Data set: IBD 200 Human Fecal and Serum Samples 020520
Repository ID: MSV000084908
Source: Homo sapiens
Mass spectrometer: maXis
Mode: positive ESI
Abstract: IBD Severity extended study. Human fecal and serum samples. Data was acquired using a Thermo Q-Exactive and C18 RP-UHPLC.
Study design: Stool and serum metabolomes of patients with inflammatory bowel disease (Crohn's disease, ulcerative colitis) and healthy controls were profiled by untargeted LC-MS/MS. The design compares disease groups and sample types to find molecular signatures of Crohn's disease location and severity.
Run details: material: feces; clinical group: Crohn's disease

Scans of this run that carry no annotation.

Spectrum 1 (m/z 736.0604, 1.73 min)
(644.0115;1.00)
(645.0270;0.15)
(115.0382;0.11)
(622.0361;0.08)
(593.1357;0.05)
(372.4583;0.04)
(602.0322;0.04)

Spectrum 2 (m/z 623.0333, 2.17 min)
(623.0318;1.00)
(540.0062;0.76)
(477.9895;0.28)
(558.0165;0.25)
(475.9933;0.15)
(455.9882;0.15)
(393.9712;0.14)
(415.9735;0.11)
(541.0123;0.10)
(413.9777;0.08)
(331.9521;0.08)
(351.9597;0.06)
(125.9909;0.05)
(478.9907;0.04)

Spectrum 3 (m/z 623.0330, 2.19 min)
(623.0322;1.00)
(540.0066;0.77)
(477.9891;0.27)
(558.0168;0.24)
(393.9702;0.16)
(475.9940;0.14)
(455.9860;0.13)
(541.0093;0.11)
(415.9700;0.09)
(413.9760;0.07)
(331.9516;0.06)
(351.9624;0.05)
(457.9810;0.05)
(269.9372;0.04)

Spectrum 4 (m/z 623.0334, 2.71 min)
(623.0317;1.00)
(540.0059;0.80)
(477.9890;0.31)
(558.0154;0.24)
(475.9926;0.15)
(455.9863;0.13)
(393.9706;0.12)
(413.9796;0.10)
(541.0082;0.09)
(415.9743;0.09)
(331.9514;0.06)
(351.9612;0.06)
(478.9850;0.04)
(395.9647;0.04)

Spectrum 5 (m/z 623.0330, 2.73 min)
(623.0318;1.00)
(540.0062;0.69)
(477.9897;0.29)
(558.0173;0.21)
(475.9942;0.11)
(393.9716;0.11)
(455.9869;0.09)
(413.9757;0.08)
(541.0107;0.08)
(415.9727;0.07)
(331.9524;0.07)
(351.9616;0.06)
(457.9849;0.04)
(289.9452;0.04)

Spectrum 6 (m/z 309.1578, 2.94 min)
(275.0908;1.00)
(225.0757;0.94)
(181.0485;0.32)
(173.0544;0.19)
(129.0279;0.19)
(226.0794;0.15)
(260.0716;0.13)
(276.0953;0.11)
(307.1666;0.08)
(231.0647;0.08)
(151.0404;0.07)
(84.0827;0.07)
(110.0708;0.07)
(277.0988;0.06)

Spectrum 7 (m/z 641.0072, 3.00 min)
(602.0267;1.00)
(641.0002;0.42)
(484.1369;0.29)
(604.5576;0.28)
(622.0361;0.28)

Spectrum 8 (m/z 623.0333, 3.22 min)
(623.0320;1.00)
(540.0056;0.74)
(477.9899;0.27)
(558.0164;0.20)
(475.9926;0.14)
(455.9866;0.11)
(393.9723;0.10)
(415.9737;0.10)
(541.0113;0.08)
(413.9775;0.07)
(331.9526;0.07)
(351.9599;0.05)
(478.9920;0.04)
(289.9407;0.04)

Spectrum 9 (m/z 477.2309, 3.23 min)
(477.2320;1.00)
(136.0731;0.12)
(229.1539;0.06)
(137.0609;0.04)
(110.0988;0.04)
(441.0329;0.04)
(98.9751;0.04)
(219.0176;0.04)
(290.9981;0.03)

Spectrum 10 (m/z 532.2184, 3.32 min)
(473.1432;1.00)
(474.1481;0.36)
(275.0915;0.17)
(265.0869;0.08)
(297.1138;0.07)
(532.2153;0.06)
(231.0697;0.06)
(293.0782;0.06)
(475.1517;0.05)
(325.1041;0.05)
(458.1274;0.04)
(342.1111;0.03)
(319.0879;0.03)
(260.0673;0.03)

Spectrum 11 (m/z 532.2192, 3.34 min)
(473.1443;1.00)
(474.1490;0.22)
(275.0926;0.11)
(231.0630;0.08)
(532.2160;0.07)
(325.0984;0.06)
(475.1598;0.06)
(342.1098;0.06)
(297.1102;0.06)
(265.0858;0.05)
(237.0885;0.04)
(168.0707;0.04)
(408.8409;0.03)
(413.1272;0.03)

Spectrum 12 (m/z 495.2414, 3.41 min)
(495.2409;1.00)
(437.2347;0.26)
(120.0848;0.06)
(102.0610;0.06)
(319.8312;0.06)
(178.0491;0.05)

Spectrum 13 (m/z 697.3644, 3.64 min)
(697.3619;1.00)
(158.9604;0.03)
(137.0592;0.03)
(509.9850;0.02)
(694.3685;0.02)
(299.1276;0.02)
(414.9966;0.02)

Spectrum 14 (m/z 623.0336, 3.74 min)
(623.0318;1.00)
(540.0058;0.75)
(477.9903;0.33)
(558.0170;0.26)
(393.9706;0.15)
(455.9864;0.14)
(475.9937;0.13)
(413.9763;0.11)
(541.0076;0.10)
(415.9767;0.07)
(331.9543;0.07)
(289.9408;0.05)
(478.9863;0.04)
(125.9923;0.04)

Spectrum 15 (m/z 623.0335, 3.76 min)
(623.0312;1.00)
(540.0072;0.64)
(477.9884;0.24)
(558.0178;0.22)
(475.9935;0.14)
(455.9886;0.12)
(393.9700;0.11)
(541.0071;0.11)
(415.9714;0.09)
(413.9758;0.09)
(331.9568;0.06)
(351.9604;0.05)
(289.9435;0.03)

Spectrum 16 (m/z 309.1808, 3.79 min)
(261.1020;1.00)
(262.1068;0.13)
(307.1081;0.11)
(142.0625;0.10)
(83.0864;0.07)
(167.0593;0.06)
(146.0566;0.06)
(229.0405;0.06)
(124.0791;0.05)
(126.0918;0.05)
(243.1084;0.05)
(159.0811;0.05)
(263.1057;0.05)
(260.0965;0.04)

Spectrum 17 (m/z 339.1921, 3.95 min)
(164.0705;1.00)
(136.0757;0.65)
(165.0739;0.16)
(182.0823;0.15)
(137.0771;0.08)
(83.0864;0.06)
(152.0704;0.04)
(126.0922;0.03)
(164.0453;0.03)
(69.0701;0.02)
(183.0885;0.02)
(122.0593;0.02)
(209.0139;0.02)
(165.0474;0.02)

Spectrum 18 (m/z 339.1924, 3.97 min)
(164.0706;1.00)
(136.0756;0.67)
(182.0813;0.12)
(165.0733;0.11)
(137.0791;0.10)
(83.0859;0.05)
(126.0891;0.04)
(122.0587;0.03)
(180.1012;0.02)
(183.0806;0.02)
(127.1125;0.02)
(144.0482;0.02)
(124.0755;0.02)
(138.0913;0.02)

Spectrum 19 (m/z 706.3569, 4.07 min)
(706.3542;1.00)
(688.3474;0.92)
(524.2477;0.38)
(689.3475;0.29)
(423.2001;0.28)
(248.1369;0.21)
(396.1926;0.17)
(397.1871;0.14)
(644.0107;0.14)
(670.3317;0.11)
(441.2129;0.10)
(662.3298;0.10)
(424.1987;0.10)
(525.2591;0.09)

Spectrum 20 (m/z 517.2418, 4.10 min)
(517.2391;1.00)
(180.1018;0.19)
(168.1019;0.07)
(83.0861;0.07)
(196.1085;0.06)
(345.1439;0.06)
(316.1726;0.06)
(182.0256;0.05)
(226.1165;0.05)
(120.0798;0.05)
(227.1276;0.05)
(150.0883;0.05)
(233.0356;0.04)
(248.1521;0.04)

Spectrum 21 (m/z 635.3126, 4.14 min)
(343.1657;1.00)
(344.1717;0.52)
(469.2569;0.17)
(635.3119;0.15)
(345.1778;0.11)
(510.2179;0.08)
(512.2367;0.07)
(511.2299;0.06)
(120.0785;0.05)
(513.2499;0.05)
(329.1474;0.04)
(466.2280;0.04)
(201.1247;0.04)
(467.2361;0.04)

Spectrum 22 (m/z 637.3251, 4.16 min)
(344.1725;1.00)
(637.3230;0.45)
(343.1658;0.36)
(469.2569;0.21)
(345.1769;0.19)
(512.2385;0.16)
(470.2613;0.07)
(513.2390;0.04)
(510.2223;0.03)
(468.2484;0.03)
(346.1782;0.03)
(471.2661;0.02)
(635.3102;0.01)
(514.2460;0.01)

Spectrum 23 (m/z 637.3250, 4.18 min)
(344.1731;1.00)
(637.3228;0.38)
(343.1649;0.34)
(345.1763;0.22)
(469.2567;0.20)
(512.2401;0.15)
(470.2599;0.07)
(513.2430;0.05)
(346.1772;0.04)
(468.2488;0.03)
(510.2211;0.02)
(471.2644;0.02)
(514.2509;0.02)
(511.2300;0.02)

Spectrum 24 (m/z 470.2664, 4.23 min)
(345.1804;1.00)
(470.2634;0.22)
(346.1828;0.20)
(344.1725;0.18)
(166.0853;0.13)
(285.1588;0.08)
(180.1026;0.05)
(126.0909;0.04)
(152.0694;0.04)
(343.1659;0.04)
(83.0856;0.04)
(182.0914;0.03)
(347.1853;0.03)
(286.1639;0.03)

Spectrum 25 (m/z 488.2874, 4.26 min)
(196.1071;1.00)
(178.0965;0.25)
(110.0714;0.14)
(197.1118;0.12)
(180.1015;0.11)
(345.1469;0.11)
(488.2882;0.10)
(184.1112;0.07)
(346.1473;0.06)
(361.1945;0.05)
(152.0746;0.05)
(160.0901;0.04)
(202.0814;0.03)
(367.1692;0.03)

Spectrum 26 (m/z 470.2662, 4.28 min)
(345.1804;1.00)
(470.2649;0.35)
(346.1845;0.24)
(166.0861;0.12)
(126.0914;0.08)
(285.1607;0.06)
(180.1011;0.06)
(344.1731;0.05)
(83.0862;0.05)
(347.1857;0.04)
(272.1500;0.03)
(178.0848;0.03)
(303.1688;0.03)
(286.1664;0.02)

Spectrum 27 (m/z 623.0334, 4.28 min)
(623.0315;1.00)
(540.0046;0.70)
(477.9889;0.22)
(558.0160;0.19)
(455.9871;0.12)
(541.0087;0.09)
(475.9921;0.09)
(415.9716;0.07)
(393.9710;0.07)
(413.9751;0.07)
(331.9512;0.05)

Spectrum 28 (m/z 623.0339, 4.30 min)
(623.0322;1.00)
(540.0067;0.72)
(477.9888;0.25)
(558.0183;0.19)
(393.9713;0.13)
(475.9953;0.11)
(541.0103;0.11)
(455.9886;0.11)
(415.9740;0.09)
(413.9787;0.08)
(331.9557;0.05)
(478.9894;0.04)
(351.9633;0.04)
(333.9472;0.04)

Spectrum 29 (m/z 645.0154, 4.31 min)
(502.2520;1.00)
(645.0103;0.56)
(484.2516;0.31)
(628.3239;0.30)
(500.2380;0.28)
(627.3271;0.28)
(503.2572;0.25)
(377.1714;0.22)
(642.3479;0.17)
(305.1872;0.16)
(564.3230;0.14)
(611.3344;0.14)
(518.2505;0.13)
(643.3206;0.13)

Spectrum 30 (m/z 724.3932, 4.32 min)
(724.3934;1.00)
(599.3109;0.53)
(600.3150;0.16)
(474.2301;0.14)
(722.3782;0.11)
(473.2159;0.08)
(475.2264;0.05)
(601.3213;0.04)
(303.1787;0.03)
(84.0817;0.03)
(286.1527;0.03)
(470.2693;0.03)
(692.2021;0.02)
(245.1943;0.02)
